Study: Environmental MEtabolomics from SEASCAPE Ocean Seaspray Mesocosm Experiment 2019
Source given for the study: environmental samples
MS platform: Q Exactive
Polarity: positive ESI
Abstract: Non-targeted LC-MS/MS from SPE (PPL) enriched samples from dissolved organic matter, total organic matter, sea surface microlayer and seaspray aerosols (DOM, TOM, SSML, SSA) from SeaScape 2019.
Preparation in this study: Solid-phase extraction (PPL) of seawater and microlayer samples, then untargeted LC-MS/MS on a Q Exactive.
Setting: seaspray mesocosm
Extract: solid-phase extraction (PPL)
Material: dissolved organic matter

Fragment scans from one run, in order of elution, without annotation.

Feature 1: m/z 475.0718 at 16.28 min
59.049 / 21 | 97.026 / 29 | 139.073 / 66 | 155.067 / 66 | 197.114 / 33 | 213.109 / 120 | 255.157 / 90 | 271.152 / 26 | 291.134 / 25 | 311.183 / 35 | 313.198 / 1000 | 347.159 / 26 | 383.068 / 127 | 439.096 / 29 | 475.072 / 196

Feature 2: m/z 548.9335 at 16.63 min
169.013 / 97 | 174.067 / 206 | 175.075 / 78 | 186.016 / 111 | 299.964 / 322 | 300.972 / 161 | 326.951 / 21 | 342.072 / 23 | 467.968 / 25 | 468.977 / 1000

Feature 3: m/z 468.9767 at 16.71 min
104.107 / 39 | 149.023 / 15 | 169.013 / 227 | 174.067 / 481 | 175.075 / 148 | 184.073 / 91 | 186.016 / 97 | 187.024 / 10 | 208.037 / 11 | 209.045 / 17 | 233.044 / 14 | 296.068 / 13 | 300.971 / 39 | 324.062 / 34 | 325.068 / 14 | 326.951 / 55 | 327.048 / 17 | 341.066 / 17 | 342.072 / 18 | 468.977 / 1000

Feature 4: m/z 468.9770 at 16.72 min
104.107 / 62 | 149.023 / 14 | 161.058 / 11 | 169.013 / 202 | 174.067 / 448 | 175.075 / 138 | 184.073 / 142 | 185.076 / 16 | 186.016 / 88 | 187.022 / 13 | 208.035 / 13 | 209.044 / 15 | 259.114 / 15 | 296.067 / 13 | 300.972 / 33 | 324.063 / 25 | 325.073 / 17 | 326.951 / 49 | 327.049 / 21 | 341.064 / 17 | 342.072 / 22 | 468.977 / 1000

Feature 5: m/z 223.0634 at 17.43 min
91.057 / 306 | 99.043 / 171 | 107.085 / 167 | 121.100 / 255 | 149.095 / 190 | 155.107 / 516 | 163.110 / 232 | 167.084 / 216 | 167.106 / 700 | 181.101 / 354 | 195.116 / 337 | 195.174 / 294 | 203.049 / 368 | 205.120 / 235 | 205.157 / 194 | 207.031 / 865 | 208.086 / 201 | 208.125 / 268 | 209.010 / 329 | 211.054 / 287 | 217.065 / 807 | 223.063 / 1000

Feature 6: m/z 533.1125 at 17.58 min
97.026 / 21 | 139.073 / 138 | 155.068 / 113 | 213.109 / 33 | 255.157 / 63 | 271.151 / 97 | 313.198 / 202 | 329.193 / 42 | 349.176 / 38 | 369.224 / 68 | 371.240 / 1000 | 405.204 / 23 | 441.110 / 83 | 533.113 / 179

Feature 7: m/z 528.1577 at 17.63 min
74.896 / 34 | 74.999 / 141 | 135.125 / 34 | 140.951 / 39 | 149.023 / 244 | 150.026 / 116 | 159.001 / 36 | 202.912 / 1000 | 207.029 / 131 | 208.033 / 57 | 217.086 / 137 | 218.089 / 96 | 264.855 / 34 | 303.975 / 34 | 339.879 / 34 | 355.161 / 36 | 384.115 / 88 | 444.122 / 38 | 492.672 / 40 | 517.094 / 40

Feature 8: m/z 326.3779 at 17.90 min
186.221 / 18 | 308.203 / 6 | 326.378 / 1000

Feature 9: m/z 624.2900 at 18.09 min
110.096 / 25 | 147.117 / 34 | 156.102 / 188 | 416.253 / 25 | 434.264 / 108 | 452.272 / 91 | 480.303 / 21 | 490.290 / 96 | 508.300 / 372 | 524.311 / 25 | 526.311 / 1000 | 606.275 / 41 | 624.285 / 44

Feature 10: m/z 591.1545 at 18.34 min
139.073 / 112 | 155.068 / 82 | 197.114 / 50 | 213.109 / 109 | 271.151 / 28 | 313.198 / 58 | 329.193 / 80 | 371.240 / 245 | 387.236 / 38 | 407.217 / 47 | 427.266 / 68 | 429.282 / 1000 | 463.241 / 22 | 499.152 / 81 | 591.155 / 156

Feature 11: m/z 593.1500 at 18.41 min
97.025 / 28 | 139.073 / 107 | 155.068 / 96 | 172.070 / 25 | 197.116 / 48 | 213.110 / 104 | 271.151 / 36 | 313.198 / 51 | 329.193 / 65 | 371.240 / 240 | 373.245 / 29 | 387.233 / 42 | 409.214 / 43 | 427.267 / 62 | 429.282 / 1000 | 431.287 / 150 | 465.242 / 30 | 499.151 / 77 | 593.154 / 162

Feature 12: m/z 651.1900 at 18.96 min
139.073 / 121 | 155.068 / 96 | 197.116 / 25 | 213.111 / 72 | 255.156 / 50 | 271.151 / 99 | 329.192 / 53 | 371.239 / 64 | 387.237 / 61 | 429.281 / 207 | 431.288 / 35 | 445.274 / 47 | 467.258 / 55 | 485.308 / 63 | 487.323 / 1000 | 489.330 / 161 | 523.281 / 27 | 557.191 / 48 | 651.196 / 154

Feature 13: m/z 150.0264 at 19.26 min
66.041 / 6 | 94.036 / 6 | 121.028 / 20 | 122.032 / 129 | 150.027 / 1000

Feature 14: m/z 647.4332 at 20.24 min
133.101 / 24 | 204.093 / 22 | 285.148 / 22 | 318.853 / 23 | 419.224 / 22 | 501.425 / 29 | 527.355 / 230 | 532.059 / 26 | 606.734 / 22 | 647.433 / 1000

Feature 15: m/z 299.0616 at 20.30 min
81.069 / 737 | 95.085 / 622 | 105.069 / 477 | 107.085 / 741 | 109.101 / 476 | 123.117 / 654 | 133.101 / 859 | 145.101 / 793 | 157.101 / 752 | 171.117 / 474 | 197.096 / 719 | 197.131 / 825 | 197.210 / 437 | 211.148 / 521 | 225.126 / 737 | 227.141 / 481 | 239.143 / 623 | 253.157 / 729 | 253.195 / 1000 | 257.153 / 677 | 281.189 / 683 | 284.118 / 679

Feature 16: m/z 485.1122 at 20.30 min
81.069 / 61 | 99.044 / 34 | 119.085 / 30 | 149.095 / 32 | 165.090 / 53 | 173.095 / 32 | 185.114 / 88 | 187.109 / 34 | 190.796 / 43 | 193.047 / 53 | 199.045 / 36 | 227.792 / 33 | 278.796 / 32 | 467.328 / 33 | 469.068 / 38 | 478.198 / 33 | 482.568 / 32 | 485.112 / 1000

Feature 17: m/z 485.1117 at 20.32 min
55.054 / 63 | 62.937 / 60 | 66.993 / 51 | 70.091 / 54 | 71.875 / 61 | 88.046 / 63 | 107.086 / 107 | 109.101 / 63 | 114.021 / 63 | 133.101 / 66 | 135.081 / 72 | 135.116 / 66 | 147.117 / 65 | 161.095 / 104 | 185.115 / 186 | 219.100 / 63 | 232.934 / 71 | 302.237 / 68 | 449.266 / 134 | 485.110 / 1000

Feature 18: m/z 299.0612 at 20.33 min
133.100 / 484 | 145.100 / 658 | 147.116 / 685 | 152.020 / 617 | 157.102 / 483 | 159.116 / 756 | 175.073 / 663 | 185.133 / 593 | 197.132 / 751 | 199.112 / 818 | 211.111 / 619 | 211.148 / 718 | 215.143 / 599 | 225.128 / 686 | 229.122 / 725 | 239.179 / 821 | 243.139 / 1000 | 257.153 / 692 | 271.169 / 559 | 281.155 / 710 | 281.190 / 962 | 284.119 / 705

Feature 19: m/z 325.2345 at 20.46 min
69.070 / 18 | 95.085 / 37 | 97.101 / 18 | 105.069 / 12 | 107.085 / 12 | 109.101 / 36 | 111.117 / 12 | 123.117 / 37 | 133.975 / 12 | 137.096 / 16 | 137.132 / 27 | 147.995 / 12 | 149.133 / 16 | 151.148 / 21 | 159.081 / 13 | 161.132 / 16 | 185.027 / 12 | 187.113 / 20 | 275.273 / 27 | 285.818 / 13 | 307.207 / 16 | 325.231 / 1000

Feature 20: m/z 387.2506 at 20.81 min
81.070 / 24 | 95.085 / 14 | 109.102 / 25 | 119.086 / 15 | 145.102 / 13 | 177.910 / 15 | 185.025 / 23 | 195.136 / 39 | 207.118 / 22 | 207.215 / 13 | 213.165 / 14 | 263.142 / 15 | 331.034 / 21 | 351.251 / 16 | 384.001 / 22 | 384.772 / 14 | 387.250 / 1000

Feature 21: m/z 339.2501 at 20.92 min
83.968 / 38 | 95.085 / 99 | 109.101 / 44 | 112.075 / 37 | 123.116 / 80 | 147.931 / 37 | 151.923 / 63 | 161.097 / 39 | 163.148 / 62 | 182.082 / 39 | 188.152 / 47 | 213.092 / 47 | 213.127 / 43 | 218.873 / 39 | 223.150 / 39 | 225.266 / 43 | 228.115 / 43 | 324.114 / 40 | 324.150 / 48 | 339.247 / 1000

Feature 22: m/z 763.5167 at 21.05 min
129.043 / 57 | 133.944 / 53 | 186.122 / 61 | 201.990 / 58 | 270.955 / 55 | 504.249 / 53 | 557.934 / 62 | 571.710 / 72 | 622.034 / 59 | 763.517 / 1000

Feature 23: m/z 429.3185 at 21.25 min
52.018 / 12 | 81.070 / 13 | 83.086 / 13 | 95.085 / 22 | 105.070 / 12 | 109.101 / 14 | 119.921 / 15 | 121.878 / 14 | 130.153 / 15 | 159.117 / 14 | 177.127 / 16 | 213.146 / 158 | 220.937 / 12 | 271.151 / 20 | 273.974 / 13 | 292.032 / 14 | 300.144 / 13 | 311.677 / 13 | 393.261 / 385 | 429.321 / 1000

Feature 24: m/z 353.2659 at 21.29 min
95.086 / 43 | 107.086 / 24 | 109.101 / 29 | 116.112 / 24 | 150.845 / 25 | 263.881 / 25 | 276.105 / 26 | 324.376 / 24 | 353.266 / 1000

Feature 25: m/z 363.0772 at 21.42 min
57.043 / 8 | 123.003 / 8 | 207.116 / 8 | 221.131 / 16 | 249.126 / 15 | 264.050 / 8 | 264.149 / 15 | 287.832 / 8 | 289.042 / 8 | 339.166 / 9 | 345.068 / 19 | 348.055 / 40 | 363.078 / 1000

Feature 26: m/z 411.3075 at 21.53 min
60.091 / 23 | 69.069 / 47 | 73.924 / 21 | 109.100 / 23 | 145.100 / 38 | 147.875 / 24 | 148.918 / 25 | 149.815 / 24 | 171.026 / 26 | 189.858 / 23 | 210.820 / 27 | 210.841 / 23 | 213.145 / 27 | 223.967 / 24 | 265.904 / 23 | 351.174 / 27 | 411.309 / 1000

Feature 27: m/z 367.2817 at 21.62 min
366.139 / 10 | 367.282 / 1000

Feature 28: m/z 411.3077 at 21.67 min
89.864 / 29 | 107.085 / 30 | 109.101 / 40 | 149.133 / 23 | 188.975 / 24 | 211.130 / 77 | 375.267 / 29 | 387.111 / 25 | 405.042 / 26 | 411.309 / 1000

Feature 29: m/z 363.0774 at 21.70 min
57.089 / 10 | 118.132 / 9 | 132.066 / 10 | 143.950 / 9 | 160.876 / 12 | 165.182 / 10 | 207.115 / 11 | 221.131 / 20 | 281.330 / 10 | 329.129 / 10 | 345.066 / 21 | 345.212 / 11 | 348.057 / 44 | 363.078 / 1000

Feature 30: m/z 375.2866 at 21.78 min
58.030 / 11 | 74.991 / 12 | 102.071 / 12 | 109.101 / 24 | 111.867 / 14 | 135.881 / 11 | 173.096 / 34 | 177.951 / 14 | 182.836 / 13 | 183.099 / 202 | 185.115 / 337 | 212.828 / 23 | 228.056 / 13 | 263.143 / 23 | 269.975 / 15 | 290.189 / 13 | 301.818 / 15 | 303.173 / 12 | 375.287 / 1000

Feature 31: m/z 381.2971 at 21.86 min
87.946 / 24 | 132.887 / 26 | 161.853 / 25 | 347.960 / 28 | 381.298 / 1000

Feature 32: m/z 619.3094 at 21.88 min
61.946 / 49 | 72.978 / 54 | 107.007 / 58 | 169.901 / 54 | 195.880 / 59 | 206.080 / 55 | 222.247 / 53 | 250.838 / 51 | 261.712 / 53 | 281.071 / 53 | 287.254 / 63 | 294.106 / 52 | 343.886 / 53 | 427.247 / 69 | 499.360 / 356 | 505.323 / 63 | 589.140 / 56 | 619.308 / 1000

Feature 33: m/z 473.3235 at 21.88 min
60.016 / 32 | 89.879 / 32 | 102.058 / 30 | 133.028 / 32 | 154.083 / 36 | 216.245 / 31 | 287.340 / 34 | 305.093 / 158 | 347.182 / 56 | 361.156 / 312 | 455.398 / 50 | 473.323 / 1000

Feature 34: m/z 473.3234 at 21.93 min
65.957 / 77 | 66.037 / 71 | 79.001 / 60 | 79.016 / 61 | 83.099 / 65 | 84.015 / 62 | 97.865 / 73 | 107.085 / 102 | 108.991 / 59 | 112.010 / 68 | 117.870 / 70 | 137.131 / 69 | 143.897 / 66 | 186.127 / 70 | 195.135 / 193 | 305.094 / 390 | 336.694 / 68 | 347.182 / 209 | 358.221 / 63 | 361.156 / 1000 | 417.217 / 170 | 444.756 / 65

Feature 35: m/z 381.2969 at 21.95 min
113.098 / 25 | 114.914 / 21 | 133.937 / 22 | 138.149 / 24 | 141.836 / 22 | 143.152 / 27 | 189.234 / 24 | 241.286 / 24 | 278.796 / 22 | 368.061 / 22 | 375.302 / 22 | 376.178 / 24 | 381.297 / 1000

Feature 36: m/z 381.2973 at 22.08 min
65.985 / 61 | 105.903 / 68 | 119.019 / 67 | 132.845 / 59 | 240.869 / 67 | 296.355 / 71 | 332.025 / 99 | 337.674 / 68 | 350.878 / 63 | 381.298 / 1000

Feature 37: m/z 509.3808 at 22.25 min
449.360 / 1000 | 450.363 / 120 | 509.381 / 166

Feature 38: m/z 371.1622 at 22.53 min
59.901 / 63 | 81.045 / 50 | 89.060 / 66 | 177.111 / 59 | 237.219 / 62 | 255.083 / 110 | 329.192 / 164 | 371.164 / 1000

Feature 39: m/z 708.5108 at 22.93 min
104.139 / 45 | 119.911 / 43 | 167.923 / 48 | 169.180 / 48 | 184.035 / 46 | 191.140 / 43 | 191.175 / 48 | 227.201 / 326 | 290.975 / 38 | 292.007 / 45 | 321.791 / 40 | 383.138 / 80 | 439.203 / 446 | 495.266 / 1000 | 533.169 / 39 | 542.209 / 41 | 551.327 / 233 | 572.203 / 43 | 640.314 / 39 | 690.372 / 72

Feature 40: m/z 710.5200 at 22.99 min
97.057 / 34 | 104.125 / 31 | 138.984 / 39 | 145.913 / 30 | 154.866 / 37 | 197.990 / 35 | 198.917 / 31 | 368.031 / 31 | 384.144 / 81 | 385.144 / 35 | 413.665 / 30 | 439.204 / 141 | 440.206 / 264 | 441.208 / 225 | 495.266 / 208 | 496.269 / 862 | 497.272 / 1000 | 501.830 / 35 | 545.740 / 30 | 552.330 / 121 | 553.331 / 257 | 678.717 / 33

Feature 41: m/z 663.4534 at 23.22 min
57.903 / 25 | 139.901 / 24 | 327.077 / 46 | 363.171 / 31 | 383.141 / 252 | 434.684 / 27 | 439.203 / 722 | 495.265 / 1000 | 551.326 / 59 | 627.157 / 27

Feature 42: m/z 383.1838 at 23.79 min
53.896 / 36 | 93.023 / 37 | 109.879 / 42 | 126.063 / 43 | 134.044 / 33 | 142.939 / 674 | 147.014 / 39 | 181.033 / 37 | 219.997 / 33 | 262.750 / 35 | 289.041 / 38 | 383.183 / 1000

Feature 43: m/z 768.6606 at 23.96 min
72.906 / 43 | 83.085 / 77 | 97.101 / 44 | 111.116 / 43 | 124.038 / 60 | 126.055 / 323 | 127.120 / 47 | 141.157 / 40 | 159.914 / 36 | 162.211 / 38 | 181.046 / 37 | 198.772 / 51 | 280.059 / 42 | 312.961 / 44 | 348.323 / 134 | 375.245 / 39 | 376.321 / 1000 | 387.091 / 42 | 392.848 / 38 | 497.003 / 44 | 649.358 / 63 | 768.667 / 161

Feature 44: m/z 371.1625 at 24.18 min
58.017 / 30 | 120.903 / 37 | 136.038 / 35 | 149.070 / 38 | 250.236 / 34 | 255.082 / 60 | 277.329 / 30 | 329.192 / 122 | 329.924 / 35 | 339.388 / 36 | 371.163 / 1000

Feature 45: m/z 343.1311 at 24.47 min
52.929 / 71 | 59.003 / 53 | 88.048 / 59 | 132.107 / 60 | 196.954 / 63 | 211.874 / 61 | 235.043 / 64 | 242.990 / 64 | 266.722 / 57 | 280.925 / 71 | 282.212 / 67 | 343.131 / 1000

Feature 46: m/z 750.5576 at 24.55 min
60.904 / 48 | 71.085 / 120 | 82.066 / 61 | 85.101 / 106 | 107.127 / 69 | 136.152 / 56 | 177.145 / 53 | 178.791 / 60 | 179.898 / 51 | 249.078 / 56 | 301.183 / 54 | 327.078 / 1000 | 371.204 / 56 | 407.269 / 55 | 453.218 / 803 | 579.357 / 316 | 633.687 / 62 | 680.188 / 61 | 687.728 / 59

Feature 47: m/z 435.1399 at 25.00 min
80.058 / 29 | 91.054 / 29 | 111.875 / 30 | 131.085 / 87 | 164.835 / 35 | 261.988 / 29 | 269.100 / 37 | 351.066 / 82 | 356.154 / 29 | 367.063 / 105 | 369.080 / 249 | 379.084 / 62 | 387.090 / 54 | 389.107 / 319 | 392.087 / 31 | 394.112 / 73 | 404.987 / 31 | 405.100 / 30 | 407.118 / 1000 | 412.124 / 598 | 430.134 / 329 | 435.136 / 74
